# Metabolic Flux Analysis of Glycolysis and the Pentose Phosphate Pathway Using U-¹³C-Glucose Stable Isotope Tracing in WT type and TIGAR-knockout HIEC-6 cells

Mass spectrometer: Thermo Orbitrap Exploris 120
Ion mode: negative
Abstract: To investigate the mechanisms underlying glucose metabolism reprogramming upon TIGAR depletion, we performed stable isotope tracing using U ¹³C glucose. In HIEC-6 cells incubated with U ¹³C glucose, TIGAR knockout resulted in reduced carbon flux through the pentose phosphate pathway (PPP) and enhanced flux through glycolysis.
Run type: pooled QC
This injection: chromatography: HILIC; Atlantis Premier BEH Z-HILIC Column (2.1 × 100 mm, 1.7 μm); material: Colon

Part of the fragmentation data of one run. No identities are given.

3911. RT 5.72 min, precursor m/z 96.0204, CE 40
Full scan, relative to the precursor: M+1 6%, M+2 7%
m/e  INTENSITY
78.9591  100

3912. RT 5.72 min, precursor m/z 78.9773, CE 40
m/e  INTENSITY
78.9591  100

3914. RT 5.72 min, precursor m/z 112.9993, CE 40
m/e  INTENSITY
112.9994  100
68.9957  97

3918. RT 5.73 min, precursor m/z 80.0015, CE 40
m/e  INTENSITY
80.0016  100
79.9633  33
78.9590  17
79.9574  8

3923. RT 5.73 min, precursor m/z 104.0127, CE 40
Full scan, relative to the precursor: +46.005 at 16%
m/e  INTENSITY
104.0129  100
85.9357  6
53.8989  6
74.0246  6

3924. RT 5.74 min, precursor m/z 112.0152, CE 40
m/e  INTENSITY
112.0154  100
68.0016  13

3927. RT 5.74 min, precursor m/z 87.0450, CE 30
m/e  INTENSITY
87.0456  100
78.4180  34
71.6734  33
61.7055  29
84.7336  28

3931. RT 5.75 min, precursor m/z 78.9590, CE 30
m/e  INTENSITY
78.9591  100

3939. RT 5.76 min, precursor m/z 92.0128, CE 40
m/e  INTENSITY
66.0099  100
65.0148  80
65.9495  23
72.0061  20

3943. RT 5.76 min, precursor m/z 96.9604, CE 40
m/e  INTENSITY
78.9591  100

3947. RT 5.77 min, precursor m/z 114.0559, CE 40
m/e  INTENSITY
114.0563  100
84.6367  11
100.3011  10
58.0340  9

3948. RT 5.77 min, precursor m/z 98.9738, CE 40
m/e  INTENSITY
80.9633  100
98.9737  54
78.9591  31
59.0140  3

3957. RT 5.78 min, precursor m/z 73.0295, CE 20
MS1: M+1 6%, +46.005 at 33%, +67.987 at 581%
m/e  INTENSITY
66.2346  100
66.2391  88

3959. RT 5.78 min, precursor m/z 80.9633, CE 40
m/e  INTENSITY
80.9633  100
68.9828  4

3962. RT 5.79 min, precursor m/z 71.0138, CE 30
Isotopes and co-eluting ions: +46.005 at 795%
m/e  INTENSITY
71.0141  100
55.6360  29

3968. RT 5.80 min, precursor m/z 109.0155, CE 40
m/e  INTENSITY
109.0157  100
66.0101  6
70.6818  5
94.5583  5

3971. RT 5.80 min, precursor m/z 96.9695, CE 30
m/e  INTENSITY
78.9591  100
96.9696  68

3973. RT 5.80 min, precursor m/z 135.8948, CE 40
m/e  INTENSITY
135.8949  100
93.0209  14
100.9260  5
66.0100  4
109.0156  4
65.0145  2
108.0323  2
128.1469  2

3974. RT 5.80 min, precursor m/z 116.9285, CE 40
m/e  INTENSITY
100.9260  100
90.0098  91
74.0248  43
66.0098  24

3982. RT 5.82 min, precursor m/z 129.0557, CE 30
m/e  INTENSITY
85.0296  100
129.0563  90

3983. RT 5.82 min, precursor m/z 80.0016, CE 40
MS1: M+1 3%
m/e  INTENSITY
80.0016  100
75.9679  2

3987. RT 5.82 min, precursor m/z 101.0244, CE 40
m/e  INTENSITY
73.0297  100
101.0246  88

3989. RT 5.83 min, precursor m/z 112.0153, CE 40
m/e  INTENSITY
112.0155  100
68.0016  22

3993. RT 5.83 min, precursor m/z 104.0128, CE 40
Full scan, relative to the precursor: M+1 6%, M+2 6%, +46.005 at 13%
m/e  INTENSITY
104.0129  100

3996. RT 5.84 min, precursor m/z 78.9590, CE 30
m/e  INTENSITY
78.9592  100

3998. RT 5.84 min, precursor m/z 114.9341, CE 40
m/e  INTENSITY
114.9342  100
97.9314  20
99.9258  6
71.0139  6
84.9385  4

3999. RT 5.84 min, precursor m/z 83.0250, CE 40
m/e  INTENSITY
83.0251  100
68.0018  11
57.4450  5
60.3921  5

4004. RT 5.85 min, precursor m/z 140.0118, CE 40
m/e  INTENSITY
78.9590  100
140.0118  7
59.0138  6

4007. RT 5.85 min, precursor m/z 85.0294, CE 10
m/e  INTENSITY
84.9908  100
85.0044  90
85.0297  13
84.9513  5

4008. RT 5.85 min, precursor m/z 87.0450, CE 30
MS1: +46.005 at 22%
m/e  INTENSITY
87.0452  100
68.1400  59
77.5146  50
51.7529  44

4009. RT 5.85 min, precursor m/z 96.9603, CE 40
m/e  INTENSITY
78.9591  100

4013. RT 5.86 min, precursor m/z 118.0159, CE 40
m/e  INTENSITY
118.0160  100
100.9261  85
90.0096  33
74.0247  12
66.0097  7

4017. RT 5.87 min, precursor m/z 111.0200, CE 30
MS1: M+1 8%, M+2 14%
m/e  INTENSITY
111.0204  100
67.0192  23

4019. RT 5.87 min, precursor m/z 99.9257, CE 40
m/e  INTENSITY
99.9259  100
59.1280  5
97.9394  4

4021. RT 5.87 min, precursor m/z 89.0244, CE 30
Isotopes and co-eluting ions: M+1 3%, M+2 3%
m/e  INTENSITY
89.0244  100
60.9929  3
70.3368  2

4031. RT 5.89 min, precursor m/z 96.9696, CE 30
m/e  INTENSITY
78.9591  100
96.9697  67

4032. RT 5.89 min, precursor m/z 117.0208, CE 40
m/e  INTENSITY
99.9258  100
117.0207  12

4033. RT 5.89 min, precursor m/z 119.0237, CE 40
m/e  INTENSITY
66.0099  100
76.9702  69
101.9239  64
93.0210  32
92.0132  27
94.9808  15

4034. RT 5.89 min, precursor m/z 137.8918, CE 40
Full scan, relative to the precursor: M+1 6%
m/e  INTENSITY
137.8920  100
100.9263  7
97.1262  5

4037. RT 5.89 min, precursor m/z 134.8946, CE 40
m/e  INTENSITY
134.8949  100
99.9259  5
66.0099  3
108.0317  2
93.0207  2

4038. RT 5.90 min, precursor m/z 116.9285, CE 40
m/e  INTENSITY
100.9260  100
90.0098  28
74.0248  10
66.0096  5
116.9281  4
78.9765  3

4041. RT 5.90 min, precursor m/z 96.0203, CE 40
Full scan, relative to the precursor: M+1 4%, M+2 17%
m/e  INTENSITY
78.9590  100
96.0205  25

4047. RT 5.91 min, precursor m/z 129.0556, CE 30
m/e  INTENSITY
85.0295  100

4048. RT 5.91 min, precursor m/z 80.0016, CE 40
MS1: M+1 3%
m/e  INTENSITY
80.0017  100
68.0125  3
61.3079  2
58.0839  2

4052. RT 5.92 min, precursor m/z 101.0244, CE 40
m/e  INTENSITY
73.0297  100
53.9475  66

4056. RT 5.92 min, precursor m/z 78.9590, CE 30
m/e  INTENSITY
78.9591  100
78.9190  1

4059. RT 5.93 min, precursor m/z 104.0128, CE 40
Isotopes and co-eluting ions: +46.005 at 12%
m/e  INTENSITY
104.0128  100
96.2924  6

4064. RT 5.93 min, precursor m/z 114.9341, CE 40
m/e  INTENSITY
114.9343  100
97.9314  21
71.0139  9
99.9264  2
84.9387  1

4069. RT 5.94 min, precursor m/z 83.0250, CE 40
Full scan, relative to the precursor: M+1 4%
m/e  INTENSITY
83.0252  100
68.0446  5

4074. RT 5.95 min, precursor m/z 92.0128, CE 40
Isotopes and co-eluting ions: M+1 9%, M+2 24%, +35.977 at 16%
m/e  INTENSITY
66.0099  100
65.0147  87

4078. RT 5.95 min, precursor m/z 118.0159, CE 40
m/e  INTENSITY
100.9260  100
118.0161  54
90.0100  18
74.0249  5
66.0098  3
101.9244  3

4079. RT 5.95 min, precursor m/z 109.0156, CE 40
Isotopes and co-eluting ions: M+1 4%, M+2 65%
m/e  INTENSITY
109.0157  100
66.0099  8
80.9874  4

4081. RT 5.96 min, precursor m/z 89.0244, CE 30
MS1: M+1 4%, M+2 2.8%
m/e  INTENSITY
89.0245  100
85.0517  2
54.8970  2

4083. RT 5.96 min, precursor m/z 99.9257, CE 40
m/e  INTENSITY
99.9259  100
61.0000  3
79.1110  3

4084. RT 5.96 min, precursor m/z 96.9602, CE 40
m/e  INTENSITY
78.9590  100

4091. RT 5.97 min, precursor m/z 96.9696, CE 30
m/e  INTENSITY
78.9591  100
96.9697  70

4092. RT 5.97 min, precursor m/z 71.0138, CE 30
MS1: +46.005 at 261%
m/e  INTENSITY
71.0141  100
54.2836  25

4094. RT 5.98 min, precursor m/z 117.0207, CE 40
m/e  INTENSITY
99.9259  100
117.0206  14

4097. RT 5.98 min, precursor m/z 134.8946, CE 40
m/e  INTENSITY
134.8949  100
99.9260  5
66.0098  2
108.0316  1
93.0209  1

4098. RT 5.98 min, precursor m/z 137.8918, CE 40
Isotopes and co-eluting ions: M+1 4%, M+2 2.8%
m/e  INTENSITY
137.8919  100
66.0099  3
73.0509  2
87.9696  2

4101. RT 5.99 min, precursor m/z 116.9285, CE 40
m/e  INTENSITY
100.9260  100
90.0098  9
74.0247  7
66.0098  2

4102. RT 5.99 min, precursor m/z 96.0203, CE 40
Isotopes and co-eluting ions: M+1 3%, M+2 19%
m/e  INTENSITY
96.0204  100
78.9591  68
85.7854  2
82.6430  2
81.6629  2
91.1488  2
52.3632  2
56.2649  2

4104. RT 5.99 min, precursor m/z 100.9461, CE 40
m/e  INTENSITY
100.9461  100
59.0141  7
73.0294  7
51.9481  4

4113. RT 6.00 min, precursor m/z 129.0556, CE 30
m/e  INTENSITY
85.0295  100
129.0566  51
54.9723  33

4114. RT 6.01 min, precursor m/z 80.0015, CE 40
m/e  INTENSITY
80.0016  100
57.7807  3
67.2737  2
73.6020  2

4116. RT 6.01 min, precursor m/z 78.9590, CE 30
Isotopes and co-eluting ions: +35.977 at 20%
m/e  INTENSITY
78.9591  100
78.9190  3

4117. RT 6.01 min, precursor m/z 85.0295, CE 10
m/e  INTENSITY
84.9907  100
85.0043  83
84.9513  13
85.0295  8

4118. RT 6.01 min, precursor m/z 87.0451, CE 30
m/e  INTENSITY
87.0454  100
87.0090  58

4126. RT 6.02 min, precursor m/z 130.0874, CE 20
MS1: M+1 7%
m/e  INTENSITY
130.0874  100
54.9826  1

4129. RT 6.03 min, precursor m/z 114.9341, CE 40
m/e  INTENSITY
114.9342  100
97.9314  21
71.0139  4
84.9387  2
99.9259  2

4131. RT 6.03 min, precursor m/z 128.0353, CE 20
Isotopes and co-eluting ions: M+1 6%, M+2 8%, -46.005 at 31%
m/e  INTENSITY
128.0354  100
60.9707  2

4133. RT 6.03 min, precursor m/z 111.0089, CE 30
m/e  INTENSITY
111.0092  100
67.0190  48
68.0255  30
67.0258  25

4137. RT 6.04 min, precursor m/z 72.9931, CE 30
m/e  INTENSITY
73.0295  100
72.9932  7

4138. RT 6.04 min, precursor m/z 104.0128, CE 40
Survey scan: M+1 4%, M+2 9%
m/e  INTENSITY
104.0129  100
65.7730  8
70.0890  6
63.8196  6
74.6776  6
94.1875  6
51.6683  6
61.4769  6
72.3679  6

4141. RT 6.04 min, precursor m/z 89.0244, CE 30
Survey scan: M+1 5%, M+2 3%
m/e  INTENSITY
89.0244  100
53.0602  3
63.2460  2

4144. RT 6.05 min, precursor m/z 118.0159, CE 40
m/e  INTENSITY
100.9261  100
118.0160  35
90.0101  10
74.0248  4
66.0099  3
101.9243  2

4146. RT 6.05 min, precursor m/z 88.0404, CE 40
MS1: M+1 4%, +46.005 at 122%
m/e  INTENSITY
88.0405  100
69.4143  5

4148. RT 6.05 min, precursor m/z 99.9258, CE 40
m/e  INTENSITY
99.9259  100
87.4376  2
59.0377  2

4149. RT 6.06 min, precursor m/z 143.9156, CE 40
m/e  INTENSITY
99.9258  100
117.0210  17
143.9162  15
61.9886  11
60.0923  4

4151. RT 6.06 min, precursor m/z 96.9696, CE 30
m/e  INTENSITY
78.9591  100
96.9696  67

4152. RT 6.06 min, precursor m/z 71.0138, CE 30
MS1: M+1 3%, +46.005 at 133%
m/e  INTENSITY
71.0137  100
52.8147  20

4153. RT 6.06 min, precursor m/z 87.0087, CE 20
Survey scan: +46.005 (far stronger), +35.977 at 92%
m/e  INTENSITY
87.0090  100
71.5797  35

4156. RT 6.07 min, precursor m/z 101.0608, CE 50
m/e  INTENSITY
100.9461  100
101.0607  57
100.9271  23
100.9338  14

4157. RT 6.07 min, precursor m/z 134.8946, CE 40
m/e  INTENSITY
134.8947  100
99.9258  4
66.0098  2
108.0315  1
93.0208  1

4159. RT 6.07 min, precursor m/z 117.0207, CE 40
m/e  INTENSITY
99.9258  100
117.0206  10

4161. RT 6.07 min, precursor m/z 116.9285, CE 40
m/e  INTENSITY
100.9260  100
74.0247  5
90.0097  4

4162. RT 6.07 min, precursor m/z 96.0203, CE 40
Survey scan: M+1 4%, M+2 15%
m/e  INTENSITY
96.0204  100
78.9591  52
58.7566  2
57.3479  2
90.0226  2

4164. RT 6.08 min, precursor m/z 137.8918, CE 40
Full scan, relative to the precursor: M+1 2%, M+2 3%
m/e  INTENSITY
137.8921  100
100.9259  4

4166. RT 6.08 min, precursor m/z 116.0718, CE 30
m/e  INTENSITY
99.9259  100
116.0718  45

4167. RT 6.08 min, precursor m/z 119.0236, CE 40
m/e  INTENSITY
101.9238  100
66.0098  57
76.9701  42
92.0131  20
94.9808  18
101.9305  15
93.0206  9
101.0065  8
99.9261  8
75.0732  5

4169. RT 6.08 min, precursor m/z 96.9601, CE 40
m/e  INTENSITY
78.9591  100
96.9604  11
